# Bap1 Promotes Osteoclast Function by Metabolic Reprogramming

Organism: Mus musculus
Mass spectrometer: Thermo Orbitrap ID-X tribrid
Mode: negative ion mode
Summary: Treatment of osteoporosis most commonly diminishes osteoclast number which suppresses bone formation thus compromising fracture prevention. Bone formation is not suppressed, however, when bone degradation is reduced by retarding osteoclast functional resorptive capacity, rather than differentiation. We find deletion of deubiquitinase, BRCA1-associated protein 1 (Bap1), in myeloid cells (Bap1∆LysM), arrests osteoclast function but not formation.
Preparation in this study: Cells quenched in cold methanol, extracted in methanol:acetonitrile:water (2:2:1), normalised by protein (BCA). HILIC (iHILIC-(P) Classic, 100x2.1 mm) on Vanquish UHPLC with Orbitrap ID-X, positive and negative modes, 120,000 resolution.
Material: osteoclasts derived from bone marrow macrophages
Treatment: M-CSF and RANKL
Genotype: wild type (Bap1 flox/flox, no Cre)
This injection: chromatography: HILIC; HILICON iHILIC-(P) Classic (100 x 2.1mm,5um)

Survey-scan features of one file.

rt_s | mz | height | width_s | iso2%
716 | 516.795 | 1.0e4 | 10 | -
716 | 424.857 | 1.0e4 | 9 | -
716 | 203.929 | 9.8e3 | 12 | -
716 | 408.913 | 9.7e3 | 14 | -
716 | 282.888 | 9.6e3 | 12 | -
716 | 160.968 | 8.8e3 | 10 | -
716 | 328.907 | 8.5e3 | 10 | -
716 | 372.877 | 8.4e3 | 9 | -
716 | 264.935 | 7.6e3 | 17 | -
716 | 242.952 | 7.1e3 | 14 | -
716 | 218.927 | 6.8e3 | 12 | -
716 | 198.963 | 6.6e3 | 14 | -
716 | 391.842 | 6.2e3 | 12 | -
716 | 394.878 | 6.2e3 | 12 | -
716 | 344.881 | 6.0e3 | 12 | -
716 | 484.830 | 5.8e3 | 9 | -
716 | 356.374 | 5.8e3 | 10 | -
716 | 458.833 | 5.6e3 | 12 | -
716 | 290.894 | 4.7e3 | 7 | -
716 | 99.008 | 4.0e3 | 24 | -
716 | 394.896 | 3.8e3 | 12 | -
716 | 74.991 | 3.7e3 | 18 | -
717 | 72.970 | 4.6e4 | 7 | -
717 | 538.777 | 2.7e4 | 10 | -
717 | 644.748 | 2.5e4 | 10 | -
717 | 472.807 | 2.4e4 | 14 | -
717 | 578.767 | 1.5e4 | 9 | -
717 | 514.816 | 1.3e4 | 14 | -
717 | 750.700 | 8.2e3 | 10 | -
717 | 434.814 | 7.8e3 | 14 | -
717 | 516.802 | 7.5e3 | 12 | -
717 | 530.790 | 7.0e3 | 12 | -
717 | 100.988 | 6.7e3 | 30 | -
717 | 766.673 | 5.8e3 | 7 | -
717 | 594.740 | 5.4e3 | 9 | -
717 | 320.843 | 4.7e3 | 12 | -
719 | 432.814 | 4.6e4 | 14 | -
719 | 392.882 | 3.8e4 | 7 | -
719 | 660.722 | 1.0e4 | 10 | -
719 | 554.749 | 9.8e3 | 14 | -
719 | 636.761 | 9.2e3 | 9 | -
719 | 222.943 | 8.3e3 | 15 | -
719 | 594.750 | 7.4e3 | 7 | -
719 | 488.786 | 6.8e3 | 12 | -
719 | 766.687 | 6.8e3 | 10 | -
719 | 488.779 | 6.3e3 | 12 | -
719 | 246.910 | 6.2e3 | 15 | -
719 | 200.903 | 4.9e3 | 16 | -
719 | 378.866 | 4.4e3 | 9 | -
719 | 394.839 | 3.9e3 | 9 | -
719 | 556.755 | 3.6e3 | 9 | -
721 | 302.891 | 3.8e4 | 14 | -
721 | 162.948 | 3.3e4 | 17 | -
721 | 342.882 | 3.2e4 | 16 | -
721 | 198.905 | 3.0e4 | 18 | -
721 | 95.986 | 2.5e4 | 12 | -
721 | 222.885 | 2.2e4 | 16 | -
721 | 166.936 | 2.2e4 | 16 | -
721 | 194.908 | 2.1e4 | 16 | -
721 | 342.825 | 2.0e4 | 14 | -
721 | 262.878 | 1.9e4 | 14 | -
721 | 448.787 | 1.6e4 | 12 | -
721 | 276.854 | 1.6e4 | 16 | -
721 | 304.870 | 1.5e4 | 14 | -
721 | 144.954 | 1.4e4 | 21 | -
721 | 100.965 | 1.3e4 | 18 | -
721 | 140.940 | 1.3e4 | 17 | -
721 | 156.991 | 1.1e4 | 12 | -
721 | 196.983 | 1.0e4 | 19 | -
721 | 368.920 | 9.3e3 | 9 | -
721 | 196.926 | 9.1e3 | 18 | -
721 | 245.909 | 9.0e3 | 14 | -
721 | 368.843 | 9.0e3 | 12 | -
721 | 274.887 | 8.8e3 | 21 | -
721 | 554.814 | 8.8e3 | 12 | -
721 | 236.919 | 8.4e3 | 12 | -
721 | 464.820 | 8.1e3 | 9 | -
721 | 139.976 | 7.1e3 | 14 | -
721 | 530.797 | 7.1e3 | 10 | -
721 | 344.823 | 5.9e3 | 9 | -
721 | 300.872 | 5.1e3 | 12 | -
721 | 304.889 | 5.0e3 | 12 | -
721 | 93.019 | 4.9e3 | 29 | -
721 | 532.768 | 4.8e3 | 9 | -
721 | 450.791 | 4.4e3 | 7 | -
721 | 318.864 | 4.3e3 | 10 | -
721 | 325.868 | 4.2e3 | 12 | -
721 | 380.852 | 4.2e3 | 11 | -
721 | 285.875 | 4.2e3 | 7 | -
721 | 160.946 | 3.9e3 | 14 | -
721 | 570.731 | 3.9e3 | 14 | -
721 | 182.968 | 3.8e3 | 12 | -
722 | 98.025 | 1.9e4 | 24 | -
722 | 236.861 | 1.5e4 | 18 | -
722 | 382.818 | 1.3e4 | 10 | -
722 | 163.937 | 1.2e4 | 16 | -
722 | 161.953 | 1.0e4 | 17 | -
722 | 154.915 | 8.6e3 | 18 | -
722 | 288.875 | 6.9e3 | 14 | -
722 | 260.906 | 6.7e3 | 10 | -
722 | 181.955 | 5.5e3 | 9 | -
722 | 368.841 | 5.4e3 | 16 | -
722 | 358.857 | 4.3e3 | 12 | -
722 | 278.852 | 3.4e3 | 11 | -
722 | 74.962 | 3.1e3 | 11 | -
724 | 114.980 | 4.3e4 | 7 | -
724 | 290.861 | 2.5e3 | 21 | -
726 | 234.895 | 3.2e3 | 22 | -
726 | 94.993 | 3.2e3 | 9 | -
726 | 74.968 | 2.7e3 | 20 | -
726 | 151.061 | 1.7e3 | 17 | -
735 | 212.912 | 2.1e4 | 23 | -
735 | 94.993 | 6.6e3 | 10 | -
735 | 99.045 | 1.8e3 | 17 | -
737 | 114.980 | 1.9e4 | 8 | -
737 | 91.040 | 1.5e4 | 6 | -
737 | 78.959 | 3.2e3 | 22 | -
737 | 296.895 | 1.7e3 | 17 | -
739 | 123.902 | 1.7e4 | 27 | -
739 | 107.934 | 3.7e3 | 123 | -
739 | 141.021 | 3.2e3 | 59 | -
741 | 112.052 | 2.0e4 | 10 | -
741 | 96.977 | 5.9e3 | 42 | -
743 | 91.030 | 1.2e4 | 17 | -
743 | 105.936 | 7.6e3 | 32 | -
743 | 172.063 | 2.3e3 | 27 | -
743 | 212.835 | 1.9e3 | 89 | -
743 | 194.869 | 1.6e3 | 42 | -
745 | 91.040 | 1.7e4 | 19 | -
745 | 87.009 | 1.2e4 | 6 | -
745 | 135.045 | 1.1e4 | 27 | -
745 | 114.936 | 4.7e3 | 21 | -
745 | 151.061 | 2.2e3 | 15 | -
745 | 380.851 | 1.7e3 | 27 | -
747 | 93.009 | 3.3e4 | 29 | -
747 | 98.025 | 2.9e4 | 32 | -
747 | 126.905 | 7.8e3 | 15 | -
747 | 78.959 | 3.5e3 | 15 | -
749 | 214.833 | 2.0e3 | 25 | -
753 | 133.052 | 1.7e3 | 17 | -
755 | 89.024 | 3.7e4 | 13 | -
755 | 91.030 | 1.4e4 | 19 | -
755 | 116.072 | 1.2e4 | 21 | -
755 | 166.054 | 9.6e3 | 29 | -
755 | 130.041 | 3.0e3 | 53 | -
757 | 130.087 | 2.1e4 | 6 | -
757 | 126.905 | 8.2e3 | 66 | -
757 | 93.019 | 4.2e3 | 23 | -
757 | 438.848 | 2.0e3 | 46 | -
758 | 196.939 | 4.6e4 | 25 | -
758 | 130.087 | 2.2e4 | 21 | -
758 | 94.992 | 1.0e4 | 8 | -
758 | 94.980 | 7.6e3 | 23 | -
758 | 111.020 | 7.5e3 | 17 | -
758 | 238.892 | 2.6e3 | 95 | -
758 | 298.906 | 2.3e3 | 56 | -
758 | 147.030 | 2.2e3 | 23 | -
758 | 432.841 | 1.8e3 | 52 | -
760 | 93.009 | 3.4e4 | 10 | -
760 | 100.040 | 7.2e3 | 123 | -
760 | 92.022 | 7.1e3 | 113 | -
760 | 122.036 | 1.9e3 | 46 | -
762 | 112.052 | 2.0e4 | 10 | -
762 | 121.041 | 1.8e4 | 35 | -
762 | 78.959 | 3.2e3 | 37 | -
762 | 205.160 | 2.4e3 | 71 | -
764 | 89.024 | 3.7e4 | 10 | -
764 | 94.993 | 9.8e3 | 29 | -
764 | 90.010 | 6.3e3 | 121 | -
764 | 118.041 | 3.2e3 | 87 | -
764 | 364.877 | 2.5e3 | 41 | -
766 | 101.024 | 1.8e4 | 33 | -
766 | 258.913 | 1.1e4 | 91 | -
766 | 114.936 | 4.2e3 | 14 | -
768 | 98.025 | 3.0e4 | 14 | -
768 | 91.040 | 2.0e4 | 29 | -
768 | 123.902 | 1.3e4 | 21 | -
768 | 109.041 | 7.6e3 | 68 | -
768 | 114.020 | 5.6e3 | 57 | -
770 | 158.036 | 1.7e3 | 21 | -
772 | 112.052 | 2.2e4 | 8 | -
772 | 157.052 | 2.0e3 | 50 | -
774 | 93.019 | 4.2e3 | 12 | -
774 | 340.916 | 2.3e3 | 48 | -
774 | 133.051 | 1.6e3 | 23 | -
776 | 88.004 | 7.8e3 | 17 | -
776 | 92.025 | 6.1e3 | 157 | -
778 | 130.087 | 2.2e4 | 14 | -
778 | 112.052 | 2.0e4 | 6 | -
778 | 116.928 | 1.2e4 | 48 | -
780 | 89.024 | 3.9e4 | 14 | -
780 | 99.020 | 2.4e4 | 74 | -
780 | 134.047 | 1.9e4 | 75 | -
780 | 115.051 | 1.3e4 | 35 | -
780 | 119.025 | 5.3e3 | 114 | -
780 | 94.982 | 2.1e3 | 31 | -
782 | 114.056 | 6.7e3 | 42 | -
782 | 174.952 | 2.3e3 | 66 | -
784 | 123.902 | 1.2e4 | 8 | -
784 | 130.041 | 2.6e3 | 17 | -
